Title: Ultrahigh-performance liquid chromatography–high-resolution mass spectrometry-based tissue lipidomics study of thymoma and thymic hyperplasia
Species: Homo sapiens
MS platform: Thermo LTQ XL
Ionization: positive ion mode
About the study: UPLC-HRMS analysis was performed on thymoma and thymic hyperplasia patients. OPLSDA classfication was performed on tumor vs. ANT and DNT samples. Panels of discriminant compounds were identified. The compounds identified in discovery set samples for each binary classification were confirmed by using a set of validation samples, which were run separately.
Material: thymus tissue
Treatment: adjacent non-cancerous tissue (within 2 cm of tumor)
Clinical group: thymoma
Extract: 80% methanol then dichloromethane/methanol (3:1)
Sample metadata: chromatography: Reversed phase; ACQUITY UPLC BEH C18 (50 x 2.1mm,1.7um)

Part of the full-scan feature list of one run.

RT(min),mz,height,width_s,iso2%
9.92,178.037,3.7e3,29,-
9.92,808.583,3.2e3,10,-
9.94,585.527,4.6e3,18,-
9.94,611.186,3.9e3,6,-
9.94,385.342,3.2e3,10,-
9.94,453.387,3.1e3,18,-
9.96,198.152,1.0e4,20,-
9.96,524.539,8.2e3,11,-
9.96,338.327,6.6e3,18,-
9.96,117.102,4.1e3,23,-
9.96,338.321,3.9e3,32,-
9.97,794.568,2.0e4,12,11
9.97,236.113,4.2e3,55,-
9.99,429.433,3.9e3,45,-
10.01,688.201,3.3e3,21,-
10.02,789.667,6.5e3,21,-
10.04,794.581,5.6e3,10,-
10.06,200.019,6.8e3,18,-
10.06,780.579,4.5e3,23,-
10.06,738.624,3.3e3,33,-
10.06,284.295,3.2e3,49,-
10.07,770.570,4.8e4,15,10
10.07,774.539,9.2e3,15,-
10.07,676.527,7.4e3,17,-
10.07,429.538,4.5e3,19,-
10.07,752.519,4.1e3,10,-
10.09,429.396,1.2e4,52,-
10.09,800.614,1.2e4,20,-
10.09,848.650,7.7e3,18,-
10.09,572.441,7.3e3,19,-
10.09,429.377,5.0e3,22,-
10.09,775.615,4.6e3,8,-
10.11,339.335,4.3e3,19,-
10.11,800.073,3.9e3,51,-
10.11,471.450,3.4e3,11,-
10.12,200.020,7.1e3,15,-
10.12,753.586,4.8e3,12,-
10.12,790.670,3.6e3,35,-
10.12,801.632,3.3e3,14,-
10.12,836.509,3.3e3,14,-
10.12,384.384,3.3e3,6,-
10.12,279.094,3.1e3,23,-
10.14,767.686,1.8e4,20,15
10.14,595.613,5.1e3,16,-
10.14,752.601,4.6e3,12,-
10.14,868.527,3.6e3,19,-
10.16,384.337,1.6e4,27,-
10.16,384.336,1.5e4,24,-
10.16,752.594,8.4e3,16,-
10.16,172.133,5.5e3,28,-
10.16,229.200,4.3e3,42,-
10.16,430.398,3.6e3,22,-
10.16,409.017,3.5e3,27,-
10.18,675.675,6.4e3,22,-
10.18,384.364,6.3e3,19,-
10.19,705.551,3.1e3,15,-
10.21,198.147,1.1e4,10,-
10.21,160.181,5.8e3,9,-
10.21,129.102,4.1e3,20,-
10.21,118.122,3.4e3,18,-
10.24,384.314,3.6e3,41,-
10.26,385.340,5.5e3,44,-
10.26,384.382,4.3e3,15,-
10.26,331.340,4.0e3,47,-
10.26,732.553,3.4e3,18,-
10.28,338.329,7.2e3,19,-
10.28,429.546,4.2e3,12,-
10.28,764.638,3.8e3,49,-
10.28,488.393,3.6e3,40,-
10.29,275.278,5.0e3,34,-
10.31,384.363,6.5e3,7,-
10.31,339.337,4.1e3,11,-
10.33,198.143,9.8e3,7,-
10.33,799.639,3.4e3,15,-
10.33,736.575,3.2e3,16,-
10.34,384.356,1.7e4,46,-
10.34,616.498,1.4e4,15,-
10.34,384.324,6.5e3,16,-
10.34,384.371,6.4e3,71,-
10.34,429.536,4.1e3,11,-
10.36,200.023,6.8e3,10,-
10.36,385.343,5.5e3,8,-
10.36,575.499,3.6e3,7,-
10.36,966.454,3.2e3,7,-
10.36,789.546,3.2e3,10,-
10.38,631.470,3.7e4,12,8
10.38,338.321,3.7e3,33,-
10.40,359.371,6.7e3,13,-
10.40,152.071,4.9e3,17,-
10.40,617.501,4.2e3,13,-
10.40,146.081,3.5e3,37,-
10.40,168.016,3.4e3,36,-
10.40,804.587,3.3e3,10,-
10.41,429.418,1.1e4,28,-
10.41,798.637,6.5e3,21,-
10.41,610.560,5.2e3,9,-
10.41,998.836,4.2e3,15,-
10.41,385.361,3.9e3,34,-
10.41,610.523,3.2e3,14,-
10.43,663.476,3.9e3,16,-
10.50,638.585,5.4e3,6,-
10.50,636.530,4.1e3,10,-
10.51,384.375,5.0e3,11,-
10.51,429.531,4.3e3,14,-
10.51,415.391,3.9e3,12,-
10.51,601.514,3.3e3,15,-
10.51,596.597,3.3e3,60,-
10.53,774.626,6.6e3,24,-
10.55,641.511,3.4e4,13,6
10.55,657.485,2.6e4,15,11
10.57,116.081,8.4e3,19,-
10.57,384.366,7.7e3,29,-
10.57,636.584,4.5e3,16,-
10.57,811.616,4.4e3,6,-
10.58,638.560,2.1e4,10,-
10.58,754.574,1.8e4,20,-
10.58,636.535,5.3e3,9,-
10.58,728.524,4.4e3,13,-
10.58,636.575,4.2e3,19,-
10.58,798.624,3.3e3,19,-
10.60,770.579,5.1e3,13,-
10.62,384.336,1.6e4,14,-
10.63,198.147,1.0e4,27,-
10.63,755.577,8.4e3,14,-
10.63,728.533,5.9e3,15,-
10.65,728.583,9.0e3,15,-
10.65,728.594,6.6e3,14,-
10.67,750.540,8.2e3,16,-
10.67,408.335,3.4e3,46,-
10.68,429.397,1.5e4,10,-
10.68,338.330,8.5e3,23,-
10.70,566.551,4.3e4,13,7
10.70,611.607,5.7e3,11,-
10.70,471.415,3.5e3,56,-
10.72,200.016,6.6e3,15,-
10.72,273.494,4.3e3,50,-
10.72,429.367,3.8e3,19,-
10.72,352.321,3.5e3,23,-
10.74,124.039,3.6e3,27,-
10.74,789.679,3.6e3,8,-
10.74,752.582,3.2e3,18,-
10.74,488.394,3.1e3,20,-
10.75,766.573,4.5e3,22,-
10.77,384.335,1.5e4,16,-
10.77,171.067,4.2e3,25,-
10.79,731.567,6.5e3,22,-
10.79,384.317,3.7e3,18,-
10.79,200.023,3.6e3,8,-
10.82,384.356,2.1e4,40,-
10.82,429.394,1.4e4,11,-
10.82,385.343,6.7e3,18,-
10.82,758.604,4.8e3,24,-
10.82,768.701,4.3e3,10,-
10.82,284.295,3.4e3,41,-
10.82,115.086,3.2e3,9,-
10.84,764.607,3.7e4,18,-
10.84,429.419,1.4e4,27,-
10.84,200.018,7.5e3,24,-
10.84,784.583,3.7e3,21,-
10.85,198.148,1.0e4,26,-
10.85,966.417,3.7e3,14,-
10.87,429.427,4.0e3,24,-
10.87,774.545,3.4e3,9,-
10.87,178.037,3.3e3,28,-
10.89,662.571,7.7e3,15,-
10.89,814.675,4.7e3,16,-
10.90,864.646,6.0e3,16,-
10.90,789.664,5.5e3,21,-
10.90,429.372,5.2e3,14,-
10.90,401.410,5.0e3,7,-
10.90,800.071,4.3e3,81,-
10.90,384.377,4.1e3,16,-
10.90,339.333,4.0e3,12,-
10.90,676.678,3.2e3,32,-
10.90,745.600,3.2e3,10,-
10.92,788.539,5.5e3,19,-
10.92,788.693,5.3e3,21,-
10.94,762.643,4.5e3,16,-
10.95,384.337,1.6e4,20,-
10.95,338.323,5.6e3,21,-
10.95,771.621,3.8e3,6,-
10.95,146.081,3.1e3,14,-
10.97,789.646,8.2e3,19,-
10.97,778.585,3.8e3,8,-
10.97,610.554,3.4e3,19,-
10.99,592.565,1.5e4,13,-
11.00,813.673,2.1e4,19,-
11.00,788.553,6.4e3,22,-
11.00,429.378,4.1e3,11,-
11.00,197.157,3.7e3,22,-
11.00,200.024,3.6e3,8,-
11.00,788.511,3.4e3,9,-
11.00,811.698,3.4e3,11,-
11.00,385.343,3.3e3,7,-
11.02,788.719,3.6e3,7,-
11.04,413.785,3.2e3,20,-
11.05,305.303,8.1e3,4,-
11.05,200.020,7.0e3,7,-
11.05,593.569,5.7e3,13,-
11.05,790.573,4.1e3,9,-
